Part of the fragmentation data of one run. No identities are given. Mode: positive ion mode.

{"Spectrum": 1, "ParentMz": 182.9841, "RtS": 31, "m_z": [162.9940, 134.9983, 144.9831, 126.9725, 108.9621, 153.0089, 97.9683, 163.9959, 116.9874, 113.9651, 164.9931, 98.9770, 181.0053, 146.9819, 109.9627, 110.9606, 105.0034, 128.9695, 154.0100, 145.9837, 118.9424, 100.9298, 136.9961, 127.9753, 84.9595, 82.9821, 135.9987, 136.9540], "RelativeIntensity": [100, 41, 36, 35, 35, 29, 28, 25, 25, 23, 19, 19, 13, 10, 10, 9, 9, 9, 9, 9, 8, 8, 7, 7, 7, 6, 6, 5]}

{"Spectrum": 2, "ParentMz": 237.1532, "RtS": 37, "m_z": [144.1017, 237.1525, 100.1108, 87.0432, 145.1037, 139.0232, 159.0655, 85.0288, 129.0518, 177.0774, 157.0358, 103.0377, 119.0176, 175.0446, 105.0545, 119.9857, 101.0060, 133.0308, 131.0201, 205.0584], "RelativeIntensity": [100, 70, 29, 11, 10, 8, 7, 5, 5, 4, 4, 4, 4, 4, 3, 3, 3, 3, 3, 3]}

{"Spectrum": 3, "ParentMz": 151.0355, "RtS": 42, "m_z": [86.9922, 105.0028, 128.0190, 110.0080, 100.0236, 82.0127, 123.0130, 96.9879, 111.0087, 146.0306, 118.0339, 87.9919, 106.0059, 129.0206, 83.0140, 107.0040, 147.0329, 125.9931, 101.0256, 112.0050, 130.0186, 88.9925, 115.0128, 135.0301, 102.0234, 134.9956], "RelativeIntensity": [100, 81, 74, 62, 45, 41, 26, 26, 20, 19, 16, 16, 15, 14, 11, 9, 8, 7, 7, 6, 6, 6, 5, 5, 5, 4]}

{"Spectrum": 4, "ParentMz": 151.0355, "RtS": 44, "m_z": [86.9917, 105.0031, 128.0192, 110.0084, 82.0132, 100.0242, 146.0302, 123.0137, 106.0028, 96.9879, 87.9936, 118.0332, 129.0214, 83.0135, 88.9888, 111.0115, 102.0209, 125.9915, 142.9863, 107.0010, 125.0112, 130.0168, 135.0311, 147.0303], "RelativeIntensity": [100, 96, 88, 70, 48, 29, 28, 28, 25, 23, 19, 14, 11, 11, 10, 10, 9, 8, 8, 6, 6, 6, 5, 5]}

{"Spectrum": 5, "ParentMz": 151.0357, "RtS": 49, "m_z": [135.0297, 86.9920, 105.0028, 128.0192, 110.0344, 82.0127, 110.0074, 123.0152, 100.0232, 87.9944, 118.0347, 146.0289, 96.9883, 106.0043, 109.0509, 128.0443, 133.0501, 133.9828, 134.0450, 92.0231, 129.0223, 108.0437, 107.0363, 125.9932, 88.9885, 102.0217], "RelativeIntensity": [100, 79, 68, 56, 44, 36, 35, 27, 26, 17, 16, 14, 13, 13, 12, 10, 10, 9, 8, 7, 7, 6, 6, 6, 6, 5]}

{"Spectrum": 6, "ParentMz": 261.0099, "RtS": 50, "m_z": [145.0351, 117.0393, 143.0190, 135.0502, 171.0142, 127.0229, 86.9918, 99.0291, 119.0187, 189.0250, 163.0461, 153.0033, 161.0302, 101.0082, 105.0022, 125.0089, 147.0153, 165.0228, 137.0243, 109.0118, 147.0327, 103.0232, 129.0036, 172.9978, 83.0327, 118.0386, 146.0361, 172.0155], "RelativeIntensity": [100, 56, 56, 56, 55, 53, 50, 50, 48, 43, 42, 37, 35, 32, 29, 28, 18, 18, 18, 18, 17, 16, 15, 13, 13, 11, 11, 10]}

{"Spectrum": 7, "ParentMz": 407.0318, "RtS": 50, "m_z": [145.0343, 213.0609, 163.0456, 127.0234, 195.0508, 167.0555, 239.0407, 135.0504, 189.0267, 185.0666, 211.0460, 171.0152, 137.0233, 99.0286, 201.0621, 157.0709, 215.0144, 213.0247, 101.0075, 203.0752, 257.0519, 169.0344, 146.0365, 147.0323, 165.0427, 229.0535, 283.0290, 141.0383], "RelativeIntensity": [100, 67, 48, 47, 42, 36, 35, 30, 29, 29, 28, 26, 23, 22, 21, 19, 18, 18, 17, 17, 17, 17, 16, 16, 16, 15, 14, 14]}

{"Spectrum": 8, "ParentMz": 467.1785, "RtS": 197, "m_z": [216.1147, 302.1132, 217.1162, 363.1675, 364.1701, 449.1687, 169.0602, 102.0545, 303.1149], "RelativeIntensity": [100, 25, 22, 15, 7, 7, 6, 5, 4]}

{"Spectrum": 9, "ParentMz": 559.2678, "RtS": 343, "m_z": [559.2690, 142.9388, 557.2675, 556.2725], "RelativeIntensity": [100, 18, 3, 2]}

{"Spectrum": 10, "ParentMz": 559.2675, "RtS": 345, "m_z": [559.2661, 142.9378, 556.2612], "RelativeIntensity": [100, 25, 4]}

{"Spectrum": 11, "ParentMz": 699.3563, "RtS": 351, "m_z": [699.3522, 537.3012, 697.3432, 184.0721, 347.0947, 226.9517], "RelativeIntensity": [100, 10, 9, 6, 4, 3]}

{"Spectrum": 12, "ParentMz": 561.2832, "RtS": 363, "m_z": [561.2840, 142.9386, 144.9355, 559.2736], "RelativeIntensity": [100, 12, 1, 1]}

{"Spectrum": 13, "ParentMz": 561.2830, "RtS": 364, "m_z": [561.2832, 142.9384, 144.9359, 559.2575], "RelativeIntensity": [100, 14, 1, 1]}

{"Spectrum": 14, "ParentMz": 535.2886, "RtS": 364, "m_z": [535.2873, 459.3441, 441.3332, 203.0539, 259.0802, 423.3248, 401.3398, 185.0430, 460.3510], "RelativeIntensity": [100, 17, 14, 2, 2, 2, 1, 1, 1]}

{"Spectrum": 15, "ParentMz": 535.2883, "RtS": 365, "m_z": [535.2880, 459.3441, 441.3357, 401.3340, 442.3370, 259.0803, 460.3408, 423.3338, 203.0523, 185.0404, 373.2375], "RelativeIntensity": [100, 13, 9, 1, 1, 1, 1, 1, 1, 1, 1]}

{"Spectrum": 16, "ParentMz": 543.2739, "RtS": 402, "m_z": [543.2710, 142.9389, 540.3260, 200.9529, 455.2141, 541.3247, 158.9647], "RelativeIntensity": [100, 21, 16, 13, 7, 5, 5]}

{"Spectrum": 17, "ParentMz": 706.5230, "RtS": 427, "m_z": [706.5245, 184.0744, 226.9511, 420.3020, 504.3611], "RelativeIntensity": [100, 7, 4, 2, 2]}

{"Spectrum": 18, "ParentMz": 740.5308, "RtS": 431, "m_z": [740.5300, 601.2609, 722.5187, 602.2806], "RelativeIntensity": [100, 8, 8, 7]}

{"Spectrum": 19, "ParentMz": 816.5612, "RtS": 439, "m_z": [816.5612, 184.0741, 798.5531, 799.5474, 800.5711, 336.9329, 522.3820], "RelativeIntensity": [100, 9, 4, 3, 1, 1, 1]}

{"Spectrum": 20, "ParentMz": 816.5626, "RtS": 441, "m_z": [816.5618, 184.0723, 798.5552, 799.5540, 522.3790, 200.9523, 226.9537, 800.5579, 277.1794], "RelativeIntensity": [100, 7, 4, 4, 2, 1, 1, 1, 1]}

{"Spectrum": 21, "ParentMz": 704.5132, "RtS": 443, "m_z": [704.5085, 184.0749, 701.3847, 226.9504, 418.2834, 643.9989, 144.1010, 702.3876], "RelativeIntensity": [100, 54, 12, 6, 5, 5, 5, 5]}

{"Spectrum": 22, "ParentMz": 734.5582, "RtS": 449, "m_z": [734.5562, 184.0733, 522.3817], "RelativeIntensity": [100, 13, 2]}

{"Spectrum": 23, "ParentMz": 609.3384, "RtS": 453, "m_z": [609.3419, 200.9530, 607.3359, 607.8144, 336.9230], "RelativeIntensity": [100, 30, 7, 6, 5]}

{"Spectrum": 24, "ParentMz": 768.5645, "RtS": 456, "m_z": [768.5621, 750.5561, 751.5598, 226.9504, 184.0741, 474.3865, 456.3694, 752.5720, 277.1808, 513.3113, 512.3267], "RelativeIntensity": [100, 6, 3, 1, 1, 1, 1, 1, 1, 1, 1]}

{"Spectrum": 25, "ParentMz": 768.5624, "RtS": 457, "m_z": [768.5628, 750.5505, 751.5544, 474.3851, 512.3259, 100.1110, 226.9499, 249.1881], "RelativeIntensity": [100, 5, 3, 1, 1, 1, 1, 1]}

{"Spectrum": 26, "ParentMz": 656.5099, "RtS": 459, "m_z": [656.5103, 474.3815, 653.1955, 456.3634, 221.1500, 654.1944, 475.3908, 199.1494], "RelativeIntensity": [100, 5, 4, 3, 2, 2, 2, 2]}

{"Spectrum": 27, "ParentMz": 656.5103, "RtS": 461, "m_z": [656.5117, 400.2700, 197.1333, 347.1062, 149.0940, 474.3781], "RelativeIntensity": [100, 5, 4, 4, 4, 4]}

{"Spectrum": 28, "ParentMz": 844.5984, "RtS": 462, "m_z": [844.5946, 184.0735, 826.5817, 226.9523, 310.9286], "RelativeIntensity": [100, 20, 4, 3, 2]}

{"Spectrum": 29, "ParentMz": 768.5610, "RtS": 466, "m_z": [768.5602, 765.4111, 750.5597, 751.5555, 184.0742, 204.0864, 456.3606, 439.3315, 766.4442], "RelativeIntensity": [100, 4, 3, 3, 2, 2, 2, 2, 2]}

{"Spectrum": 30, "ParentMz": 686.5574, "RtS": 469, "m_z": [686.5567, 656.5087, 474.3859], "RelativeIntensity": [100, 9, 4]}

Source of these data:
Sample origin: Kyphosus hawaiiensis
Acquired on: maXis
Study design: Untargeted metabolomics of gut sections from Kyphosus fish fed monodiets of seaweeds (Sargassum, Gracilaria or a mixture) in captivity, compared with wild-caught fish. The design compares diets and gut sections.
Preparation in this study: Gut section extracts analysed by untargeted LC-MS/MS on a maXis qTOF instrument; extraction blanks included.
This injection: treatment: Sargassum diet; setting: farmed; material: stomach
Project: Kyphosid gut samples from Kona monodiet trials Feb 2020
